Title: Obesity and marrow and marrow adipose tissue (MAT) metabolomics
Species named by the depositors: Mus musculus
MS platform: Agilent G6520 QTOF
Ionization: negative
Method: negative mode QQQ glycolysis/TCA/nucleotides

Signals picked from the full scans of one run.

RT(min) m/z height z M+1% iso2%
13.32 501.271 7.5e2 - - -
13.32 462.271 5.7e2 - - -
13.32 294.890 5.2e2 - - -
13.32 637.335 4.7e2 - - -
13.32 288.069 3.7e2 - - -
13.32 360.142 3.1e2 - - -
13.32 545.281 3.0e2 - - -
13.34 289.911 6.2e2 - - -
13.34 446.242 6.0e2 - - -
13.34 490.274 5.6e2 - - -
13.34 531.302 5.2e2 - - -
13.34 661.371 4.0e2 - - -
13.34 371.869 3.3e2 - - -
13.34 442.871 2.9e2 - - -
13.35 488.280 8.5e2 - - -
13.35 515.279 7.7e2 1 41 -
13.35 474.241 4.8e2 - - -
13.35 505.272 4.5e2 - - -
13.35 112.051 4.5e2 - - -
13.35 253.022 4.2e2 - - -
13.35 673.335 3.9e2 - - -
13.37 293.892 4.3e2 - - -
13.39 472.255 6.8e2 - - -
13.39 458.221 4.9e2 - - -
13.40 402.996 5.7e2 - - -
13.40 502.260 5.4e2 - - -
13.42 513.290 6.4e2 - - -
13.42 699.352 4.5e2 - - -
13.42 367.883 3.5e2 - - -
13.44 272.885 7.5e2 - - -
13.44 380.977 7.4e2 - - -
13.44 365.890 5.4e2 - - -
13.44 697.347 3.6e2 - - -
13.44 579.330 3.3e2 - - -
13.45 59.014 3.8e2 - - -
13.45 544.300 3.7e2 - - -
13.45 208.072 3.7e2 - - -
13.47 227.201 6.8e2 - - -
13.47 388.135 4.3e2 - - -
13.47 490.281 4.2e2 - - -
13.49 306.078 7.8e2 - - -
13.49 619.997 6.0e2 - - -
13.49 655.977 4.8e2 - - -
13.49 132.868 3.7e2 - - -
13.49 657.968 3.5e2 - - -
13.49 484.237 2.8e2 - - -
13.50 578.015 5.4e2 - - -
13.50 309.099 5.4e2 - - -
13.50 527.272 4.4e2 - - -
13.50 294.891 3.7e2 - - -
13.52 541.268 7.1e2 - - -
13.52 325.186 6.5e2 - - -
13.52 600.012 3.8e2 - - -
13.54 269.246 5.0e2 - - -
13.54 259.924 4.9e2 - - -
13.54 576.034 4.4e2 - - -
13.54 621.995 4.1e2 - - -
13.57 272.884 6.7e2 - - -
13.57 513.300 5.7e2 - - -
13.57 727.362 5.0e2 - - -
13.59 543.061 8.4e2 - - -
13.59 130.089 5.1e2 - - -
13.59 248.046 4.9e2 - - -
13.60 446.232 4.2e2 - - -
13.62 673.333 4.0e2 - - -
13.62 499.272 4.0e2 - - -
13.62 257.933 3.7e2 - - -
13.62 277.143 3.5e2 - - -
13.65 289.910 8.9e2 - - -
13.65 513.291 8.4e2 - - -
13.65 543.288 4.2e2 - - -
13.65 619.991 4.0e2 - - -
13.67 663.348 5.7e2 - - -
13.67 697.345 4.1e2 - - -
13.67 460.231 3.7e2 - - -
13.68 168.990 6.4e2 - - -
13.68 257.927 5.4e2 - - -
13.68 665.331 5.1e2 - - -
13.70 270.899 8.8e2 - - -
13.70 329.092 6.0e2 - - -
13.70 446.238 4.3e2 - - -
13.70 545.295 3.0e2 - - -
13.72 130.087 4.7e2 - - -
13.73 304.062 4.6e2 - - -
13.73 358.156 4.5e2 - - -
13.73 544.295 4.0e2 - - -
13.73 412.823 3.2e2 - - -
13.75 471.257 5.1e2 - - -
13.77 365.890 7.4e2 - - -
13.77 347.088 7.1e2 - - -
13.77 490.280 6.1e2 - - -
13.77 402.997 6.0e2 - - -
13.77 316.065 4.9e2 - - -
13.77 335.902 3.9e2 - - -
13.77 637.344 3.5e2 - - -
13.78 463.268 8.7e2 - - -
13.78 331.107 5.1e2 - - -
13.78 415.181 4.8e2 - - -
13.78 421.221 4.0e2 - - -
13.78 637.336 3.5e2 - - -
13.80 368.884 5.1e2 - - -
13.80 367.061 4.3e2 - - -
13.82 290.907 7.9e2 - - -
13.82 462.266 5.5e2 - - -
13.82 404.995 4.2e2 - - -
13.82 699.361 3.0e2 - - -
13.83 253.218 6.3e2 - - -
13.83 136.890 4.9e2 - - -
13.85 671.335 4.1e2 - - -
13.85 337.901 3.4e2 - - -
13.87 433.297 8.1e2 - - -
13.87 209.934 7.5e2 - - -
13.87 331.102 5.7e2 - - -
13.87 330.920 4.8e2 - - -
13.87 174.840 4.6e2 - - -
13.88 250.981 6.2e2 - - -
13.88 473.265 6.1e2 - - -
13.88 153.868 5.8e2 - - -
13.90 294.888 6.3e2 - - -
13.90 172.841 5.7e2 - - -
13.90 505.278 5.3e2 - - -
13.90 367.067 4.7e2 - - -
13.90 474.245 4.7e2 - - -
13.92 270.897 7.6e2 - - -
13.92 532.308 5.2e2 - - -
13.92 729.359 3.6e2 - - -
13.93 488.276 8.1e2 - - -
13.93 530.312 6.5e2 - - -
13.93 314.905 4.0e2 - - -
13.95 471.943 8.0e2 - - -
13.95 304.060 4.1e2 - - -
13.95 335.902 2.9e2 - - -
13.97 311.173 8.7e2 - - -
13.97 119.036 7.9e2 - - -
13.97 257.933 6.3e2 - - -
13.97 531.296 6.1e2 - - -
13.97 504.281 4.9e2 - - -
13.97 388.136 4.5e2 - - -
13.97 543.288 4.4e2 - - -
13.97 727.356 3.9e2 - - -
13.97 317.095 3.8e2 - - -
13.98 112.052 5.7e2 - - -
13.98 288.067 5.0e2 - - -
13.98 499.276 4.3e2 - - -
13.98 261.056 3.7e2 - - -
14.00 515.283 8.8e2 - - -
14.00 472.248 8.1e2 - - -
14.00 527.279 5.7e2 - - -
14.00 462.265 5.7e2 - - -
14.00 309.101 5.3e2 - - -
14.00 418.225 4.2e2 - - -
14.00 661.369 3.9e2 - - -
14.02 380.975 7.6e2 - - -
14.02 276.050 5.5e2 - - -
14.02 330.980 5.2e2 - - -
14.02 311.169 5.0e2 - - -
14.03 442.865 6.7e2 - - -
14.03 637.344 5.1e2 - - -
14.03 337.899 4.6e2 - - -
14.05 253.219 6.6e2 - - -
14.05 388.134 5.9e2 - - -
14.05 269.245 4.3e2 - - -
14.05 415.176 3.6e2 - - -
14.05 313.907 2.8e2 - - -
14.07 294.892 7.4e2 - - -
14.07 173.957 7.1e2 - - -
14.07 168.988 5.3e2 - - -
14.07 176.048 3.9e2 - - -
14.07 132.868 3.6e2 - - -
14.08 274.054 8.5e2 - - -
14.08 402.997 7.3e2 - - -
14.08 235.921 5.2e2 - - -
14.08 421.219 4.8e2 - - -
14.10 663.341 7.0e2 - - -
14.10 325.181 5.5e2 - - -
14.10 697.348 3.6e2 - - -
14.10 430.971 2.8e2 - - -
14.12 341.031 6.5e2 - - -
14.12 236.918 4.8e2 - - -
14.12 418.230 3.5e2 - - -
14.13 515.287 8.8e2 - - -
14.13 136.892 7.8e2 - - -
14.13 504.287 4.5e2 - - -
14.15 471.262 4.7e2 - - -
14.15 335.901 3.9e2 - - -
14.15 261.054 3.8e2 - - -
14.15 338.895 3.6e2 - - -
14.17 241.217 5.8e2 - - -
14.17 473.263 5.1e2 - - -
14.17 699.350 4.4e2 - - -
14.17 288.066 4.4e2 - - -
14.17 291.100 3.7e2 - - -
14.18 396.865 8.9e2 - - -
14.18 464.268 5.4e2 - - -
14.18 317.095 4.8e2 - - -
14.18 155.865 4.3e2 - - -
14.18 499.277 4.0e2 - - -
14.18 412.825 3.5e2 - - -
14.20 331.096 5.8e2 - - -
14.20 371.871 4.2e2 - - -
